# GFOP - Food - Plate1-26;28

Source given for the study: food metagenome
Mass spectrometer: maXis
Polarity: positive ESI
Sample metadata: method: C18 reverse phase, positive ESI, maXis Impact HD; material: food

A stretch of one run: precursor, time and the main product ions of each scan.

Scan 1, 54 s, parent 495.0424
Peak m/z,Relative intensity
129.0542,64.2
136.9887,25.5
176.9831,26.0
177.9922,32.0
178.9989,21.5
187.0040,34.6
188.0699,100.0
188.9853,22.1
202.9987,46.1
205.0111,17.1
205.0966,25.0
206.9948,43.6
220.0037,19.1
221.0104,55.8
230.9936,64.6
235.0234,18.6
245.0076,17.3
247.9965,21.5
249.0058,46.1
250.9850,19.3
273.0033,19.4
292.9931,29.6

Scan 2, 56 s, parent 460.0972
Peak m/z,Relative intensity
129.0183,3.5
139.0033,2.5
157.0144,4.3
157.0493,14.5
175.0604,7.4
185.0434,6.0
203.0192,2.7
203.0545,6.8
221.0656,11.7
238.0918,2.8
240.0394,2.6
243.0473,100.0
244.0508,5.7

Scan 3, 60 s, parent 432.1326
Peak m/z,Relative intensity
107.0486,33.4
108.0540,4.5
122.0261,13.4
127.0360,5.0
131.0500,5.4
149.0602,27.6
151.0375,4.6
188.0692,2.3
243.0475,24.8
244.0509,2.8
270.0815,6.8
271.0595,100.0
272.0636,12.4
301.0374,2.6
303.0836,5.8

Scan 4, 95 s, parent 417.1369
Peak m/z,Relative intensity
127.0383,58.1
128.0413,6.4
129.0548,38.5
179.0447,5.1
197.1300,5.6
213.0363,4.8
317.0838,100.0
318.0874,17.1
417.1380,56.1

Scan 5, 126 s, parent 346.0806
Peak m/z,Relative intensity
119.0495,9.5
147.0434,100.0
148.0486,10.6
165.0544,28.2
166.0592,3.3
185.0406,2.5
219.0170,2.1
237.0281,3.2
257.0325,3.5

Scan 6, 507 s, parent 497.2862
Peak m/z,Relative intensity
494.5661,17.2
495.5720,6.0
497.2871,100.0

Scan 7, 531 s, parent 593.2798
Peak m/z,Relative intensity
107.0836,2.3
533.2537,16.5
534.2570,8.7
593.2786,100.0

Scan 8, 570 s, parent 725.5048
Peak m/z,Relative intensity
95.0864,5.5
135.1173,4.8
148.9975,20.6
149.1326,6.7
155.0089,7.4
163.1470,5.5
183.0428,8.5
184.0695,6.3
263.2381,8.1
335.2591,4.5
337.2759,8.6
339.2891,5.1
575.5036,8.6
576.5043,5.5
596.4748,29.2
597.4830,24.5
598.4922,10.0
599.5043,100.0
600.5098,34.0
601.5167,32.7
602.5184,10.7
723.4944,25.5

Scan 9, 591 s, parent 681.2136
Peak m/z,Relative intensity
280.2645,4.4
298.2743,2.8
365.1196,2.4
494.1598,6.3
496.1534,3.5
520.1307,63.5
521.1357,25.7
522.1320,27.5
523.1334,9.1
524.1417,3.7
552.1584,3.8
606.1709,4.0
608.1721,3.9
621.1929,3.6
622.1999,80.2
623.2052,26.3
624.2006,28.2
625.2040,10.7
649.1870,9.2
651.1891,5.7
664.6245,7.0
681.2115,100.0

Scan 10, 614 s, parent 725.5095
Peak m/z,Relative intensity
135.1160,8.1
148.9968,64.1
161.1296,6.2
175.1494,6.3
183.0406,10.9
184.0724,33.8
261.2229,6.3
263.2373,12.2
335.2564,7.7
337.2713,10.8
339.2895,9.8
467.2527,6.9
575.5037,17.1
576.5092,10.4
596.4746,16.2
597.4871,33.8
598.4881,14.5
599.5025,100.0
600.5073,50.5
601.5184,52.9
602.5244,20.5
723.4975,45.3

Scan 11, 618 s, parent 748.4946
Peak m/z,Relative intensity
148.9974,100.0
167.0063,9.0
184.0734,28.5
469.2703,9.3
572.4733,9.2
573.4832,17.0
575.5002,8.4
577.5163,9.9
597.4871,13.2
599.5045,22.8
600.5049,9.6
601.5195,16.5
602.5186,13.2
603.5302,11.7
604.5395,13.3
621.4878,43.3
622.4879,20.4
623.4977,18.5
624.5016,12.7
745.4754,14.2
746.8517,9.0
748.4946,27.5

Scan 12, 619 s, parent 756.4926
Peak m/z,Relative intensity
183.0358,3.4
184.0731,89.3
185.0764,6.5
313.2774,4.5
317.2460,2.6
318.2526,2.6
337.1048,3.1
337.2693,2.4
417.2462,6.7
571.4714,8.0
573.4883,5.3
574.4908,3.1
575.5054,9.3
576.5085,3.1
591.3660,3.4
597.4913,4.1
598.4937,11.2
599.4939,4.0
629.5150,9.2
649.4243,3.9
733.4883,4.3
756.4924,100.0
